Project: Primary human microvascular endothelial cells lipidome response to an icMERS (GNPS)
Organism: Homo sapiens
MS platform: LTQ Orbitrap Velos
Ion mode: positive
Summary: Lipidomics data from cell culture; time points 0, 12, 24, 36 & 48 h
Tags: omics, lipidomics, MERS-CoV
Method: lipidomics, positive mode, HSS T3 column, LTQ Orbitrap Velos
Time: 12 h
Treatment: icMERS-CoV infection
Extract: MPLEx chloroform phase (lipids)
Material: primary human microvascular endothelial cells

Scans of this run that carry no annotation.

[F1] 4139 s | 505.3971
|ProductMz|Relative|
|---|---|
|488.5080|100|
|137.0934|62|
|109.1084|62|
|496.8256|50|
|361.3907|49|
|447.4567|49|
|486.9856|44|
|351.0468|41|
|165.1792|40|
|469.3379|35|
|319.3574|32|
|123.1147|30|
|380.4031|30|
|431.4837|29|

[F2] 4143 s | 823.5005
|ProductMz|Relative|
|---|---|
|449.4895|100|
|431.4001|69|
|805.8427|44|
|806.5353|19|
|340.0329|18|
|767.7585|17|
|804.9222|15|
|763.8545|10|
|184.1117|9|
|765.8529|6|
|595.7076|4|
|819.0361|4|
|677.8266|4|
|814.9594|4|

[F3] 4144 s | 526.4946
|ProductMz|Relative|
|---|---|
|526.4960|100|
|525.5789|13|
|526.6617|1|
|526.3326|1|
|526.2963|1|
|526.6976|1|
|526.2598|1|
|526.3698|1|
|526.2231|1|
|526.8063|1|
|526.7725|1|

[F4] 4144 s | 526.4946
|ProductMz|Relative|
|---|---|
|526.6323|100|
|525.9312|29|

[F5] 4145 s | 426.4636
|ProductMz|Relative|
|---|---|
|426.4579|100|
|356.4403|51|
|339.3988|50|
|340.4139|5|

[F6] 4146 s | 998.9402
|ProductMz|Relative|
|---|---|
|746.5082|100|
|184.0733|80|
|747.5079|58|
|425.1194|44|
|923.5314|43|
|331.1191|40|
|566.4592|39|
|159.9440|39|
|381.2176|38|
|364.7835|37|
|105.8781|37|
|284.9621|36|
|814.1757|35|

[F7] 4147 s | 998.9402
|ProductMz|Relative|
|---|---|
|980.9969|100|
|939.0165|18|
|369.2874|13|
|371.0742|11|
|746.6136|10|
|940.9158|10|
|963.0660|9|
|372.0446|9|
|409.2612|9|
|953.0953|9|
|989.9600|9|
|221.1077|8|
|370.1631|7|
|981.9820|7|

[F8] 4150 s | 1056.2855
|ProductMz|Relative|
|---|---|
|221.0834|100|
|355.0687|86|
|281.0499|80|
|149.0442|75|
|299.0606|59|
|341.0161|58|
|225.0419|49|
|356.0694|38|
|359.0266|38|
|357.0662|37|
|239.0939|32|
|285.0080|31|
|282.0505|23|
|147.0652|23|

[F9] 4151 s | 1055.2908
|ProductMz|Relative|
|---|---|
|221.0834|100|
|355.0689|97|
|281.0501|94|
|149.0442|73|
|299.0606|63|
|341.0163|61|
|356.0689|53|
|225.0422|49|
|359.0270|44|
|285.0085|40|
|282.0503|33|
|239.0939|31|
|342.0164|28|
|415.0351|27|

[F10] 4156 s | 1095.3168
|ProductMz|Relative|
|---|---|
|1078.0605|100|
|1079.1345|61|
|1087.2720|54|
|773.6766|31|
|1008.0974|25|
|1088.1472|22|
|1039.0861|17|
|1034.1438|17|
|1036.0968|16|
|1060.1504|15|
|730.6614|14|
|1009.0648|13|
|727.6816|12|
|772.5505|11|

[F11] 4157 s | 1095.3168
|ProductMz|Relative|
|---|---|
|1077.1602|100|
|1078.1562|56|
|772.6165|37|
|1086.4999|29|
|773.6899|22|
|729.5717|18|
|784.5219|16|
|1036.2083|14|
|1089.7821|14|
|486.4496|12|
|1008.2142|12|
|1006.7537|11|
|1038.1124|11|
|555.6078|10|

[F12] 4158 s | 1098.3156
|ProductMz|Relative|
|---|---|
|635.5887|100|
|1080.1525|86|
|1081.2006|63|
|464.5046|30|
|1089.6990|28|
|712.8008|23|
|1063.4559|19|
|766.7231|14|
|714.6144|14|
|1082.0352|13|
|1065.8649|13|
|1042.2616|13|
|786.8674|13|
|1024.2217|13|

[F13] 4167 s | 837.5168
|ProductMz|Relative|
|---|---|
|463.4995|100|
|445.5030|59|
|820.4462|22|
|340.0175|16|
|819.3235|3|
|781.7412|2|
|818.4906|2|
|780.6937|2|

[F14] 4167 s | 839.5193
|ProductMz|Relative|
|---|---|
|463.5358|100|
|465.5297|97|
|792.7092|74|
|821.9599|57|
|447.4871|56|
|762.6160|31|
|446.4930|29|
|822.7098|27|
|654.6756|24|
|340.0709|21|
|820.7039|10|
|342.0831|9|
|341.1611|8|
|783.9147|7|

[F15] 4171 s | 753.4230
|ProductMz|Relative|
|---|---|
|734.8740|100|
|735.8438|95|
|379.3959|39|
|736.5351|17|
|361.3481|13|
|717.8502|9|
|340.0407|8|
|552.6679|6|
|716.6998|6|
|697.7878|6|
|392.3737|5|
|364.3331|5|
|393.4398|4|
|365.3528|3|

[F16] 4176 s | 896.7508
|ProductMz|Relative|
|---|---|
|879.8243|100|
|599.6110|20|
|598.5927|16|
|601.6100|10|
|600.6169|9|
|549.6214|8|
|577.6015|8|
|551.5386|7|
|467.4381|7|
|597.5793|6|
|861.8439|6|
|439.3940|6|
|737.7727|4|
|711.7449|4|

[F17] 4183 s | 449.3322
|ProductMz|Relative|
|---|---|
|290.3118|100|
|291.2089|68|
|142.1706|49|
|431.4487|43|
|308.1784|31|
|289.2805|31|
|309.2970|28|
|432.5130|12|
|376.3617|7|
|413.4633|7|
|287.1385|7|
|149.1052|6|
|407.9316|5|
|337.4187|5|

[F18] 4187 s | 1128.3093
|ProductMz|Relative|
|---|---|
|355.0687|100|
|221.0835|97|
|281.0500|83|
|341.0163|79|
|149.0443|61|
|299.0605|58|
|359.0270|57|
|225.0421|55|
|285.0085|40|
|415.0350|30|
|239.0940|28|
|400.9831|27|
|266.9980|25|
|147.0651|22|

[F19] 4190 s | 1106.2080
|ProductMz|Relative|
|---|---|
|553.6088|100|
|554.6118|55|
|552.6059|49|
|296.3300|6|
|297.3334|5|
|555.6129|4|
|535.5983|3|

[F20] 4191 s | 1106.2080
|ProductMz|Relative|
|---|---|
|553.6556|100|
|552.8459|60|
|554.5210|42|

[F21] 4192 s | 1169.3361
|ProductMz|Relative|
|---|---|
|1152.2802|100|
|1151.1892|100|
|1109.2968|61|
|1160.8831|58|
|886.8849|28|
|1110.1614|20|
|616.6766|19|
|856.5530|17|
|1134.4226|17|
|1160.1401|17|
|1057.9670|17|
|796.8922|17|
|1078.2863|15|
|847.9022|15|

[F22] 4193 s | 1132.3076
|ProductMz|Relative|
|---|---|
|552.6055|100|
|580.6351|96|
|221.0833|91|
|149.0443|85|
|355.0691|72|
|281.0505|71|
|357.0662|56|
|341.0159|48|
|343.0149|42|
|225.0417|42|
|299.0611|40|
|359.0275|40|
|356.0690|39|
|283.0474|39|

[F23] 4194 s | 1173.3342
|ProductMz|Relative|
|---|---|
|1155.2344|100|
|1156.0858|79|
|921.6633|39|
|888.9749|30|
|562.4572|26|
|1165.1207|23|
|622.0519|21|
|613.5991|20|
|546.2628|20|
|587.6702|19|
|987.5424|19|
|537.4518|19|
|1099.2227|19|
|811.8595|18|

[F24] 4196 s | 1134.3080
|ProductMz|Relative|
|---|---|
|221.0834|100|
|149.0442|99|
|581.6400|92|
|553.6092|91|
|343.0140|68|
|357.0659|66|
|283.0472|65|
|225.0423|62|
|281.0499|57|
|582.6437|54|
|552.6064|54|
|223.0799|53|
|361.0247|49|
|554.6112|49|

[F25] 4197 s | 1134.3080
|ProductMz|Relative|
|---|---|
|431.1168|100|
|357.0972|81|
|581.7335|64|
|432.1032|56|
|433.1268|53|
|430.1273|52|
|355.0817|51|
|553.7123|49|
|358.1424|45|
|356.0933|43|
|580.6878|43|
|429.1262|39|
|1134.3223|38|
|359.1462|34|

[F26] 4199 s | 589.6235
|ProductMz|Relative|
|---|---|
|571.6890|100|
|463.5242|16|
|505.5714|14|
|421.4562|13|
|393.4153|10|
|193.2235|10|
|519.6542|9|
|491.5444|9|
|337.2825|9|
|351.4244|9|
|309.3423|8|
|379.4261|8|
|295.3464|8|
|365.4002|8|

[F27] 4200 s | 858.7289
|ProductMz|Relative|
|---|---|
|184.0511|100|
|841.0458|17|
|841.9879|10|
|717.7890|7|
|840.0061|5|
|620.7101|2|
|565.6737|2|

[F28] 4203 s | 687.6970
|ProductMz|Relative|
|---|---|
|669.7195|100|
|651.6885|11|
|603.5933|8|
|379.3347|7|
|463.4928|7|
|393.4640|7|
|477.4773|7|
|365.3020|7|
|435.4280|6|
|519.5252|6|
|337.3188|6|
|407.3657|6|
|631.6510|6|
|421.4356|6|

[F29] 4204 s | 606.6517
|ProductMz|Relative|
|---|---|
|356.4243|100|
|588.7158|37|
|589.7455|33|
|284.3309|13|
|340.4081|12|
|551.4332|8|
|570.6691|5|
|350.3812|5|
|368.4352|4|
|548.6390|3|
|562.7922|3|
|546.5234|2|
|564.8264|2|

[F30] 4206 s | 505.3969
|ProductMz|Relative|
|---|---|
|487.5509|100|
|497.2345|19|
|137.1794|15|
|469.5158|10|
|111.0696|8|
|488.3418|7|
|429.4926|7|
|207.2407|6|
|221.2516|6|
|197.0038|6|
|309.2499|6|
|417.3242|5|
|113.1288|5|
|449.0123|5|
